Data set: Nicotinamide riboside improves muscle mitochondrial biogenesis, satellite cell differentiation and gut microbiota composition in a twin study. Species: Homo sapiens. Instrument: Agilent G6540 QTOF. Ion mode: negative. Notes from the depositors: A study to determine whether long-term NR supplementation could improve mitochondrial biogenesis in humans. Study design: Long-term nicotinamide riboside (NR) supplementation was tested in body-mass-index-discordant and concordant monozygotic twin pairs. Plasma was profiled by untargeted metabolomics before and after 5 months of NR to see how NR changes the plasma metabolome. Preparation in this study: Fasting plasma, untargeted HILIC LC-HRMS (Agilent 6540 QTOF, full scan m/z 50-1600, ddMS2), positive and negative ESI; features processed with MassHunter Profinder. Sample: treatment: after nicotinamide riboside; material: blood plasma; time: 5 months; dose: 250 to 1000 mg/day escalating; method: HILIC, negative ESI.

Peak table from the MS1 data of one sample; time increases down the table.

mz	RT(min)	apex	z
510.997	6.58	9.1e2	-
362.991	6.58	8.6e2	-
402.998	6.58	8.4e2	-
518.997	6.59	8.7e2	-
811.000	6.59	7.9e2	-
574.994	6.60	8.5e2	-
602.990	6.60	8.1e2	-
244.987	6.61	1.3e3	-
488.990	6.61	1.0e3	-
434.986	6.61	9.5e2	-
444.992	6.62	8.6e2	-
328.990	6.62	8.3e2	-
613.007	6.63	9.6e2	-
480.993	6.63	9.1e2	-
426.990	6.63	8.8e2	-
604.998	6.63	8.6e2	-
372.991	6.63	8.2e2	-
332.998	6.64	1.0e3	-
484.998	6.64	8.1e2	-
300.994	6.65	1.0e3	-
472.999	6.65	8.9e2	-
549.001	6.65	8.6e2	-
616.999	6.65	8.5e2	-
619.003	6.65	8.3e2	-
565.000	6.66	8.9e2	-
412.994	6.66	7.9e2	-
731.001	6.66	7.9e2	-
787.005	6.66	7.9e2	-
356.999	6.67	1.1e3	-
566.999	6.67	8.7e2	-
416.993	6.67	8.2e2	-
422.971	6.68	1.1e3	-
615.001	6.68	8.1e2	-
434.996	6.69	9.1e2	-
583.002	6.69	8.8e2	-
646.998	6.69	8.0e2	-
594.992	6.70	9.3e2	-
186.104	6.70	9.2e2	-
450.993	6.70	9.0e2	-
340.997	6.70	8.9e2	-
506.994	6.70	8.6e2	-
366.993	6.70	8.3e2	-
550.991	6.71	8.7e2	-
462.993	6.71	8.1e2	-
440.997	6.72	9.8e2	-
318.988	6.72	8.9e2	-
496.999	6.72	8.4e2	-
548.988	6.73	8.1e2	-
332.999	6.73	7.9e2	-
308.998	6.74	1.1e3	-
244.990	6.74	1.1e3	-
482.996	6.74	1.1e3	-
438.998	6.74	9.3e2	-
616.992	6.74	8.6e2	-
405.006	6.74	8.3e2	-
694.998	6.74	8.1e2	-
370.997	6.75	8.9e2	-
504.999	6.75	8.6e2	-
386.988	6.75	7.9e2	-
366.985	6.76	1.0e3	-
487.003	6.76	9.6e2	-
294.984	6.76	9.3e2	-
324.995	6.77	9.3e2	-
576.997	6.77	8.9e2	-
228.994	6.78	1.0e3	-
226.992	6.78	9.8e2	-
341.003	6.78	9.2e2	-
632.993	6.78	8.7e2	-
364.991	6.78	8.2e2	-
502.992	6.79	1.1e3	-
338.996	6.79	8.8e2	-
566.998	6.79	8.3e2	-
314.989	6.80	1.0e3	-
180.989	6.80	8.8e2	-
413.000	6.80	8.8e2	-
568.992	6.81	1.2e3	-
374.991	6.81	1.1e3	-
456.996	6.81	9.7e2	-
538.996	6.81	8.8e2	-
582.992	6.81	8.8e2	-
468.996	6.81	8.0e2	-
511.001	6.81	7.9e2	-
581.004	6.82	9.4e2	-
470.994	6.82	8.9e2	-
336.992	6.82	8.8e2	-
449.000	6.82	8.5e2	-
586.998	6.83	9.0e2	-
384.998	6.83	9.0e2	-
542.999	6.83	8.2e2	-
118.993	6.83	8.1e2	-
851.007	6.84	8.9e2	-
540.995	6.84	8.6e2	-
314.993	6.85	9.9e2	-
580.996	6.85	9.2e2	-
92.007	6.85	8.7e2	-
434.991	6.86	8.5e2	-
390.997	6.87	9.5e2	-
391.001	6.88	1.0e3	-
605.001	6.88	9.6e2	-
420.997	6.88	9.4e2	-
334.992	6.88	9.0e2	-
346.993	6.88	8.7e2	-
450.994	6.89	1.0e3	-
406.995	6.89	9.7e2	-
500.996	6.89	8.6e2	-
514.997	6.90	9.0e2	-
338.996	6.91	1.1e3	-
350.991	6.91	1.0e3	-
434.995	6.91	9.5e2	-
582.999	6.91	8.7e2	-
440.992	6.92	9.1e2	-
300.995	6.92	9.0e2	-
599.001	6.92	8.7e2	-
548.998	6.92	8.4e2	-
268.057	6.93	1.0e3	-
306.997	6.93	9.9e2	-
600.999	6.93	9.0e2	-
835.007	6.93	8.1e2	-
616.998	6.95	1.0e3	-
384.995	6.95	9.4e2	-
498.998	6.95	8.8e2	-
302.992	6.95	8.6e2	-
508.996	6.95	8.4e2	-
452.998	6.96	8.8e2	-
556.995	6.96	8.0e2	-
451.002	6.96	8.0e2	-
376.992	6.97	1.0e3	-
466.997	6.97	8.5e2	-
274.992	6.97	8.4e2	-
522.995	6.97	8.3e2	-
462.997	6.97	8.0e2	-
591.009	6.98	8.8e2	-
408.995	6.99	9.6e2	-
388.999	6.99	8.8e2	-
468.993	6.99	8.5e2	-
318.990	6.99	8.4e2	-
324.991	7.00	8.8e2	-
400.994	7.01	9.9e2	-
541.000	7.01	8.6e2	-
418.994	7.02	9.4e2	-
356.998	7.03	9.6e2	-
386.993	7.03	9.2e2	-
394.993	7.03	8.2e2	-
244.987	7.04	1.2e3	-
761.004	7.05	8.0e2	-
406.995	7.06	9.8e2	-
338.994	7.07	8.0e2	-
322.994	7.08	9.0e2	-
422.999	7.08	9.0e2	-
240.991	7.09	9.7e2	-
472.991	7.09	8.7e2	-
525.001	7.09	8.4e2	-
735.005	7.09	7.9e2	-
368.989	7.10	9.5e2	-
318.984	7.10	9.1e2	-
256.986	7.10	8.1e2	-
436.992	7.10	8.0e2	-
336.995	7.11	9.6e2	-
794.998	7.11	8.8e2	-
464.997	7.11	8.2e2	-
550.999	7.11	7.9e2	-
594.997	7.12	8.2e2	-
344.989	7.13	9.7e2	-
248.962	7.13	9.5e2	-
532.996	7.13	8.9e2	-
631.004	7.13	8.8e2	-
516.995	7.13	8.4e2	-
602.993	7.14	1.1e3	-
454.998	7.14	9.6e2	-
608.998	7.15	8.4e2	-
376.988	7.15	8.1e2	-
312.992	7.17	9.6e2	-
492.993	7.17	9.6e2	-
318.990	7.17	8.9e2	-
655.010	7.17	8.0e2	-
290.990	7.18	8.2e2	-
376.995	7.19	9.3e2	-
494.992	7.19	8.8e2	-
292.990	7.20	8.8e2	-
284.995	7.20	8.7e2	-
408.990	7.20	8.6e2	-
458.989	7.20	8.3e2	-
438.997	7.21	8.9e2	-
247.001	7.21	8.5e2	-
308.998	7.22	1.2e3	-
374.989	7.22	1.0e3	-
763.002	7.22	8.5e2	-
412.992	7.22	8.1e2	-
368.998	7.23	9.5e2	-
669.002	7.24	8.2e2	-
745.020	7.24	7.9e2	-
318.986	7.25	9.8e2	-
521.000	7.25	8.3e2	-
262.994	7.26	1.1e3	-
396.994	7.26	8.8e2	-
647.004	7.26	8.8e2	-
599.002	7.26	8.7e2	-
392.988	7.26	8.5e2	-
538.998	7.27	1.0e3	-
444.994	7.27	9.2e2	-
